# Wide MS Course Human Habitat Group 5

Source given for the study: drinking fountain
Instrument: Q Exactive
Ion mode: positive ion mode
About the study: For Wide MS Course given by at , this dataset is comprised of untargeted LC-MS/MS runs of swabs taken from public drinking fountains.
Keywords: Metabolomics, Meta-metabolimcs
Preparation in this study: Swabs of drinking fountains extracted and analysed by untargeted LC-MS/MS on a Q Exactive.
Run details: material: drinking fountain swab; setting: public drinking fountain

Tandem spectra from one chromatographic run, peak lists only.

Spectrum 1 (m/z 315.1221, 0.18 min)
strong (>30%): 149.060
medium (5-30%): 105.035 150.063
weak (<5%): 87.045 239.799 249.071 308.949

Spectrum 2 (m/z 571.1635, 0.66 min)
strong (>30%): 231.084 363.069
medium (5-30%): 232.087 243.120 364.072
weak (<5%): 142.940 231.052 232.157 261.135 283.116 357.057 363.006 363.027 365.073 379.045 409.170

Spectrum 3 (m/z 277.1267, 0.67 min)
strong (>30%): 259.115 273.946 277.126
medium (5-30%): 87.045 123.044 174.076 233.073 236.149 255.936 260.118
weak (<5%): 86.061 89.060 95.049 109.066 116.072 146.046 149.025 163.030 207.057 218.995 251.084 272.954

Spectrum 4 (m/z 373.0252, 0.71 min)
strong (>30%): 293.068
medium (5-30%): 205.016 249.042 271.169 292.067 294.070 295.068
weak (<5%): 86.098 116.965 167.072 179.002 248.039 250.049 373.026

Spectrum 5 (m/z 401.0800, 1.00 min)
strong (>30%): 321.122 401.078
medium (5-30%): 151.039 207.054 233.069 251.080 277.096 278.099 322.125
weak (<5%): 86.097 163.029 181.051 184.075 189.046 199.066 217.077 223.134 259.089 277.067 299.200 321.087 323.128

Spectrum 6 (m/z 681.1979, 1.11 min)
strong (>30%): 297.092
medium (5-30%): 298.095 407.096
weak (<5%): 408.099 681.208

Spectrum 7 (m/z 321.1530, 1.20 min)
strong (>30%): 303.141 321.152
medium (5-30%): 304.144
weak (<5%): 86.060 87.045 89.060 265.192 277.095 280.175 305.146

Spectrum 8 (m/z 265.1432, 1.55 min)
strong (>30%): 95.050 105.070 109.065 111.044 119.086 120.081 121.065 131.086 135.080 147.080 159.080 159.117 161.096 165.091 175.075 175.111 187.112 201.127 203.106 229.122 247.133 265.147

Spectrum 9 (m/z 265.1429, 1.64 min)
strong (>30%): 95.050 99.044 103.039 105.070 109.065 119.086 121.065 123.081 135.080 147.080 159.080 159.117 161.096 165.091 175.075 175.112 187.112 193.086 201.127 203.106 229.122 247.133

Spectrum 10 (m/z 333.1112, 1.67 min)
strong (>30%): 137.060 167.070 333.115
medium (5-30%): 138.063 168.074 275.110 288.098
weak (<5%): 95.050 123.044 149.060 153.054 177.043 207.053 221.070 233.069 251.080 271.096 276.113 283.096 301.126 303.121 317.119

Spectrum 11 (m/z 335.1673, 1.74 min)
strong (>30%): 303.141 335.167
medium (5-30%): 304.144
weak (<5%): 305.146

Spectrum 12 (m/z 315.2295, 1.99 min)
strong (>30%): 212.164
medium (5-30%): 213.168 214.180
weak (<5%): 81.070 95.086 99.044 102.092 109.101 141.091 149.060 155.106 158.092 173.117 175.119 214.152 315.234

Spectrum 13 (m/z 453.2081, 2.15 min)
strong (>30%): 453.210
weak (<5%): 87.045 89.060 103.040 123.044 133.086 139.039 167.072 181.052 184.076 394.211 395.222 408.198 435.221

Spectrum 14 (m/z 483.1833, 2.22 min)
strong (>30%): 87.045 89.060 137.059 138.063 184.073 303.085 335.101 351.141

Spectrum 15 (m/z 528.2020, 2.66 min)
strong (>30%): 181.049
medium (5-30%): 89.060 182.053 199.060 325.091 343.102
weak (<5%): 81.034 85.029 87.045 95.049 99.044 109.029 123.044 133.086 137.060 140.046 151.039 155.070 167.070 184.073 326.095 344.105

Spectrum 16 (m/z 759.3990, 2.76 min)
strong (>30%): 759.397
medium (5-30%): 181.049 701.392 702.395
weak (<5%): 79.056 81.034 81.071 83.050 85.029 89.061 95.050 105.071 107.050 131.087 167.070 173.062 191.036 205.086 211.172 217.088 330.113 703.413

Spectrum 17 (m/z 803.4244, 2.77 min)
strong (>30%): 803.423
medium (5-30%): 745.418
weak (<5%): 79.055 81.035 83.050 89.061 107.050 181.049 701.401 746.421 747.440 759.411

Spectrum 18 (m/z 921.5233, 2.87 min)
strong (>30%): 921.523

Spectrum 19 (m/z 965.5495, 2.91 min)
strong (>30%): 965.549
weak (<5%): 309.213

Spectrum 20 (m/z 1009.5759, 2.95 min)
strong (>30%): 1009.575

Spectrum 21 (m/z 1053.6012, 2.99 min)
strong (>30%): 1053.601

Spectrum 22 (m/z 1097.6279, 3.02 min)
strong (>30%): 1097.628

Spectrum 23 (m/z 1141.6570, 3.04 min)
strong (>30%): 1141.654

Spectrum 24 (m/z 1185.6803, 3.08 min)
strong (>30%): 1185.679

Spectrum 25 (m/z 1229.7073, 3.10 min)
strong (>30%): 1229.706
weak (<5%): 89.061 181.052

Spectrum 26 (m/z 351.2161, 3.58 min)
strong (>30%): 101.060 293.174 351.221
medium (5-30%): 87.045 88.040 93.070 95.086 99.044 107.086 109.065 111.082 121.101 123.081 125.096 147.117 149.096 159.117 165.091 167.107 183.102 209.120 333.211

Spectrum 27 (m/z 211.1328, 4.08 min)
strong (>30%): 81.034 81.070 83.050 83.086 85.065 95.049 99.044 105.070 119.086 133.101 147.117 153.091 157.101 175.111 193.122 211.136
medium (5-30%): 79.055 91.055 93.070 95.086 107.086 111.081

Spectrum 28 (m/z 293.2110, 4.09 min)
strong (>30%): 81.071 93.071 95.051 95.087 99.046 99.082 107.087 109.066 109.103 119.087 121.103 123.082 125.098 127.114 133.103 149.098 151.114 159.119 163.114 209.121 223.137 275.205

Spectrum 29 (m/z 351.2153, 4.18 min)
strong (>30%): 351.214
medium (5-30%): 81.071 85.065 89.060 93.071 95.086 97.065 97.103 99.044 107.087 109.065 109.101 111.081 119.086 121.103 123.080 125.096 135.080 149.096 159.117 165.093 333.211

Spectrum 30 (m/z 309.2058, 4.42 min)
strong (>30%): 81.070 93.070 95.050 95.086 98.985 99.044 99.081 107.086 109.065 109.101 119.086 121.101 123.081 125.096 133.101 135.081 149.098 205.122 273.184 275.205 291.200 309.209
